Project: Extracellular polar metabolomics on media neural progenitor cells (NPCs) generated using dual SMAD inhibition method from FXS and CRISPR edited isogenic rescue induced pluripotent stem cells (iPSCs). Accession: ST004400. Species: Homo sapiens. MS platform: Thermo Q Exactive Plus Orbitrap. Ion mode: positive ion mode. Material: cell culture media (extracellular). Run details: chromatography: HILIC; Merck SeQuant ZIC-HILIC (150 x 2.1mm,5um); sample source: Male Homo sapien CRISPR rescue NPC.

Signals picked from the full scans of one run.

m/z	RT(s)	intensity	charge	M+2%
72.045	423	8.8e4	-	-
432.280	423	8.7e4	-	-
297.159	423	8.4e4	-	-
283.069	423	6.5e4	-	-
452.880	423	5.9e4	-	-
128.953	424	2.0e5	-	-
162.096	424	1.4e5	-	-
453.209	424	7.9e4	-	-
123.078	424	7.3e4	-	-
304.300	424	7.3e4	-	-
103.039	426	4.3e5	-	-
87.044	426	2.7e5	-	-
124.041	426	2.6e5	-	-
148.042	426	1.2e5	-	-
112.112	426	1.2e5	-	-
206.129	426	1.1e5	-	-
103.123	426	9.6e4	-	-
168.078	426	9.2e4	-	-
166.046	426	7.8e4	-	-
183.080	426	7.6e4	-	-
200.092	426	7.1e4	-	-
119.086	426	6.7e4	-	-
332.331	427	1.9e5	-	-
283.175	427	1.3e5	-	-
128.126	427	1.2e5	-	-
85.029	427	1.2e5	-	-
166.064	427	1.1e5	-	-
155.646	427	9.5e4	-	-
278.247	427	6.9e4	-	-
174.160	427	6.4e4	-	-
94.045	427	5.4e4	-	-
200.068	428	3.7e5	-	-
125.038	428	3.0e5	-	-
160.133	428	3.0e5	-	-
225.131	428	2.8e5	-	-
140.126	428	1.3e5	-	-
310.114	428	1.1e5	-	-
206.102	428	8.8e4	-	-
106.100	428	8.7e4	-	-
316.190	428	8.5e4	-	-
176.139	428	8.3e4	-	-
202.155	428	8.0e4	-	-
162.046	430	2.5e5	-	-
162.101	430	2.4e5	-	-
150.077	430	1.9e5	-	-
162.177	430	1.7e5	-	-
212.118	430	1.6e5	-	-
182.165	430	1.5e5	-	-
416.373	430	1.4e5	-	-
372.318	430	1.4e5	-	-
156.149	430	1.3e5	-	-
184.144	430	1.2e5	-	-
187.144	430	1.2e5	-	-
116.143	430	9.4e4	-	-
275.090	430	8.4e4	-	-
339.264	430	7.9e4	-	-
149.082	430	7.0e4	-	-
295.201	430	6.9e4	-	-
141.138	431	4.0e5	-	-
97.992	431	3.3e5	-	-
116.107	431	2.9e5	-	-
212.212	431	1.7e5	-	-
193.154	431	1.7e5	-	-
162.138	431	1.4e5	-	-
156.991	431	1.2e5	-	-
224.113	431	9.1e4	-	-
203.223	431	7.7e4	-	-
124.112	431	6.2e4	-	-
125.090	433	2.4e5	-	-
141.051	433	2.3e5	-	-
162.128	433	1.6e5	-	-
204.179	433	1.2e5	-	-
321.130	433	1.1e5	-	-
155.137	433	7.6e4	-	-
236.139	433	7.1e4	-	-
127.050	433	6.3e4	-	-
124.041	434	2.2e5	-	-
274.092	434	1.9e5	-	-
149.027	434	1.1e5	-	-
220.133	434	8.3e4	-	-
400.244	434	5.8e4	-	-
200.237	434	5.0e4	-	-
162.132	436	1.4e5	-	-
147.022	436	1.1e5	-	-
188.035	436	7.9e4	-	-
117.066	436	5.9e4	-	-
365.207	436	5.8e4	-	-
197.128	437	2.9e5	-	-
247.128	437	1.8e5	-	-
124.044	437	8.6e4	-	-
296.045	437	6.9e4	-	-
130.097	437	6.0e4	-	-
157.170	437	5.9e4	-	-
155.118	438	2.1e5	-	-
174.103	438	7.8e4	-	-
175.108	438	7.3e4	-	-
173.201	438	7.0e4	-	-
118.082	440	1.8e5	-	-
428.275	440	1.5e5	-	-
159.076	440	1.1e5	-	-
124.897	440	7.2e4	-	-
177.160	440	6.3e4	-	-
263.081	440	6.3e4	-	-
163.144	440	5.9e4	-	-
232.154	440	4.9e4	-	-
150.077	441	2.0e5	-	-
284.196	441	1.8e5	-	-
212.083	441	1.7e5	-	-
333.168	441	7.4e4	-	-
134.071	441	6.7e4	-	-
206.129	441	6.5e4	-	-
196.144	441	6.2e4	-	-
203.103	441	5.0e4	-	-
183.149	441	4.8e4	-	-
144.102	443	4.0e5	-	-
167.154	443	2.6e5	-	-
118.082	443	1.8e5	-	-
118.092	443	1.7e5	-	-
191.081	443	1.4e5	-	-
137.082	443	9.2e4	-	-
230.102	443	7.7e4	-	-
234.134	443	7.2e4	-	-
284.163	444	1.6e5	-	-
360.179	444	8.8e4	-	-
181.060	444	7.7e4	-	-
72.045	444	6.6e4	-	-
184.097	444	5.9e4	-	-
204.138	444	4.2e4	-	-
168.076	446	2.6e5	-	-
297.111	446	7.5e4	-	-
122.086	447	6.4e4	-	-
150.112	447	6.4e4	-	-
189.087	447	6.3e4	-	-
270.148	447	5.9e4	-	-
227.139	447	4.5e4	-	-
215.094	449	1.2e5	-	-
279.159	449	1.0e5	-	-
212.109	449	9.8e4	-	-
297.159	449	9.6e4	-	-
189.123	450	3.9e5	-	-
212.105	450	2.3e5	-	-
213.094	450	1.6e5	-	-
200.007	450	8.7e4	-	-
196.007	450	7.5e4	-	-
282.118	451	2.1e5	-	-
158.981	451	1.3e5	-	-
152.057	451	1.3e5	-	-
264.107	451	1.3e5	-	-
129.055	451	1.0e5	-	-
194.010	451	1.0e5	-	-
165.076	451	7.9e4	-	-
115.957	451	7.6e4	-	-
172.060	451	4.3e4	-	-
446.053	453	4.3e5	-	-
448.050	453	2.6e5	-	-
212.086	453	2.0e5	-	-
183.086	453	1.1e5	-	-
181.037	453	9.3e4	-	-
304.086	453	7.6e4	-	-
184.030	453	6.9e4	-	-
119.086	453	6.6e4	-	-
338.050	454	5.1e5	-	-
340.047	454	4.4e5	-	-
444.056	454	4.4e5	-	-
499.056	454	4.3e5	-	-
501.053	454	3.7e5	-	-
336.053	454	3.4e5	-	-
177.043	454	3.3e5	-	-
179.040	454	3.1e5	-	-
497.059	454	3.0e5	-	-
198.010	454	3.0e5	-	-
285.046	454	2.9e5	-	-
91.055	454	2.9e5	-	-
709.072	454	2.9e5	-	-
717.060	454	2.7e5	-	-
342.044	454	2.0e5	-	-
287.044	454	1.8e5	-	-
283.049	454	1.7e5	-	-
393.050	454	1.7e5	-	-
391.053	454	1.6e5	-	-
442.059	454	1.5e5	-	-
450.047	454	1.4e5	-	-
495.062	454	1.4e5	-	-
503.051	454	1.3e5	-	-
719.057	454	1.3e5	-	-
152.983	454	9.7e4	-	-
154.980	454	8.4e4	-	-
389.056	454	7.4e4	-	-
287.060	454	7.2e4	-	-
174.994	454	6.0e4	-	-
308.090	454	6.0e4	-	-
156.984	456	3.8e5	-	-
153.066	456	1.5e5	-	-
383.217	456	8.0e4	-	-
208.097	456	6.4e4	-	-
157.061	456	6.0e4	-	-
207.017	456	5.5e4	-	-
302.070	457	2.6e5	-	-
119.060	457	7.9e4	-	-
180.065	457	5.4e4	-	-
163.112	457	5.4e4	-	-
225.087	457	5.4e4	-	-
160.076	457	5.2e4	-	-
137.046	459	3.3e5	-	-
80.948	459	1.2e5	-	-
154.050	459	9.1e4	-	-
127.050	459	8.7e4	-	-
128.143	459	8.6e4	-	-
183.076	459	8.4e4	-	-
178.072	459	7.9e4	-	-
223.074	459	7.7e4	-	-
268.089	459	6.9e4	-	-
239.139	460	4.4e5	-	-
204.086	460	2.1e5	-	-
182.033	460	1.6e5	-	-
118.083	460	9.3e4	-	-
241.032	460	9.0e4	-	-
143.004	460	6.6e4	-	-
200.092	460	6.3e4	-	-
313.175	460	6.3e4	-	-
141.121	461	2.2e5	-	-
347.093	461	1.6e5	-	-
284.196	461	1.4e5	-	-
222.116	461	1.3e5	-	-
316.189	461	1.2e5	-	-
174.087	461	1.1e5	-	-
428.274	461	9.6e4	-	-
270.109	461	8.8e4	-	-
196.116	463	2.0e5	-	-
343.200	463	1.2e5	-	-
168.149	463	1.0e5	-	-
386.146	463	8.9e4	-	-
280.087	463	8.2e4	-	-
307.026	464	2.7e5	-	-
206.025	464	2.1e5	-	-
197.092	464	9.9e4	-	-
213.090	466	2.5e5	-	-
142.086	466	1.2e5	-	-
502.161	466	1.1e5	-	-
228.134	466	9.6e4	-	-
128.094	466	8.3e4	-	-
267.155	467	4.4e5	-	-
158.128	467	4.1e5	-	-
153.102	467	3.9e5	-	-
170.129	467	3.9e5	-	-
139.086	467	3.6e5	-	-
176.118	467	3.4e5	-	-
183.113	467	3.2e5	-	-
197.128	467	3.0e5	-	-
228.086	467	2.7e5	-	-
187.108	467	2.5e5	-	-
182.129	467	2.3e5	-	-
233.035	467	2.3e5	-	-
235.072	467	2.2e5	-	-
166.134	467	2.1e5	-	-
180.062	467	2.0e5	-	-
251.160	467	1.8e5	-	-
249.144	467	1.7e5	-	-
163.086	467	1.7e5	-	-
164.092	467	1.5e5	-	-
441.156	467	1.5e5	-	-
118.082	467	1.5e5	-	-
88.095	467	1.4e5	-	-
128.090	467	1.4e5	-	-
121.063	467	1.4e5	-	-
198.076	467	1.4e5	-	-
189.160	467	1.3e5	-	-
134.117	467	1.3e5	-	-
159.091	467	1.2e5	-	-
302.170	467	1.2e5	-	-
416.373	467	1.2e5	-	-
209.092	467	1.1e5	-	-
175.086	467	1.1e5	-	-
174.102	467	1.0e5	-	-
392.105	467	1.0e5	-	-
253.147	467	1.0e5	-	-
183.160	467	9.6e4	-	-
234.133	467	9.5e4	-	-
161.092	467	9.3e4	-	-
248.139	467	8.8e4	-	-
234.097	467	7.0e4	-	-
184.097	469	5.1e5	-	-
384.089	469	5.0e5	-	-
151.086	469	4.6e5	-	-
165.102	469	4.0e5	-	-
179.118	469	3.4e5	-	-
110.066	469	2.6e5	-	-
98.060	469	2.4e5	-	-
223.165	469	2.4e5	-	-
214.067	469	2.1e5	-	-
168.113	469	2.0e5	-	-
180.138	469	1.9e5	-	-
198.043	469	1.8e5	-	-
149.128	469	1.8e5	-	-
272.160	469	1.6e5	-	-
350.148	469	1.5e5	-	-
215.139	469	1.5e5	-	-
394.175	469	1.5e5	-	-
265.111	469	1.5e5	-	-
248.233	469	1.4e5	-	-
119.118	469	1.4e5	-	-
200.139	469	1.2e5	-	-
186.196	469	1.1e5	-	-
179.081	469	9.2e4	-	-
130.097	469	7.8e4	-	-
164.128	469	6.9e4	-	-
156.056	470	3.9e5	-	-
318.129	470	3.5e5	-	-
199.056	470	3.1e5	-	-
120.061	470	2.0e5	-	-
234.054	470	1.6e5	-	-
127.106	470	1.2e5	-	-
297.111	470	1.0e5	-	-
232.118	470	1.0e5	-	-
224.139	470	7.7e4	-	-
198.087	471	4.7e5	-	-
182.092	471	3.0e5	-	-
259.573	471	2.3e5	-	-
367.164	471	2.0e5	-	-
146.129	471	1.5e5	-	-
222.181	471	1.4e5	-	-
114.128	471	1.4e5	-	-
150.102	471	1.2e5	-	-
82.053	473	4.9e5	-	-
166.086	473	4.0e5	-	-
194.033	473	4.0e5	-	-
148.087	473	4.0e5	-	-
136.087	473	3.8e5	-	-
158.030	473	3.0e5	-	-
189.113	473	2.9e5	-	-
256.129	473	2.8e5	-	-
300.119	473	2.6e5	-	-
264.097	473	2.2e5	-	-
282.108	473	1.4e5	-	-
184.108	473	1.3e5	-	-
385.003	473	1.3e5	-	-
208.108	473	1.3e5	-	-
206.129	473	1.3e5	-	-
169.541	473	1.1e5	-	-
233.149	473	1.1e5	-	-
210.087	473	8.2e4	-	-
322.098	474	1.8e5	-	-
147.092	474	9.1e4	-	-
101.108	476	4.2e5	-	-
110.068	476	3.4e5	-	-
218.092	476	1.7e5	-	-
339.373	476	1.2e5	-	-
178.097	477	4.9e5	-	-
85.076	477	4.0e5	-	-
367.065	477	2.0e5	-	-
247.106	477	1.8e5	-	-
227.129	477	1.5e5	-	-
186.076	477	1.4e5	-	-
156.149	477	1.4e5	-	-
168.065	477	1.2e5	-	-
155.045	477	1.1e5	-	-
292.186	477	1.1e5	-	-
239.122	477	9.9e4	-	-
89.108	478	3.5e5	-	-
255.154	478	2.9e5	-	-
390.105	478	2.4e5	-	-
296.065	478	2.4e5	-	-
296.020	478	2.2e5	-	-
297.599	478	2.0e5	-	-
196.108	478	1.8e5	-	-
154.086	478	1.6e5	-	-
170.033	478	1.5e5	-	-
204.113	478	1.5e5	-	-
163.060	478	1.3e5	-	-
172.097	478	1.2e5	-	-
469.079	478	1.2e5	-	-
209.149	478	1.2e5	-	-
236.103	478	1.1e5	-	-
314.171	478	1.1e5	-	-
383.115	478	1.1e5	-	-
151.039	480	5.0e5	-	-
124.024	480	4.4e5	-	-
280.092	480	3.9e5	-	-
282.087	480	3.9e5	-	-
140.002	480	3.9e5	-	-
181.028	480	3.6e5	-	-
145.050	480	2.7e5	-	-
435.057	480	2.6e5	-	-
244.079	480	2.6e5	-	-
209.033	480	2.3e5	-	-
305.588	480	2.2e5	-	-
280.043	480	2.2e5	-	-
215.556	480	2.1e5	-	-
419.079	480	2.0e5	-	-
158.040	480	1.9e5	-	-
133.074	480	1.8e5	-	-
211.552	480	1.7e5	-	-
315.107	480	1.6e5	-	-
239.016	480	1.6e5	-	-
94.045	480	1.4e5	-	-
131.081	480	1.3e5	-	-
211.029	480	1.3e5	-	-
172.045	480	1.3e5	-	-
216.066	480	1.1e5	-	-
197.092	480	1.1e5	-	-
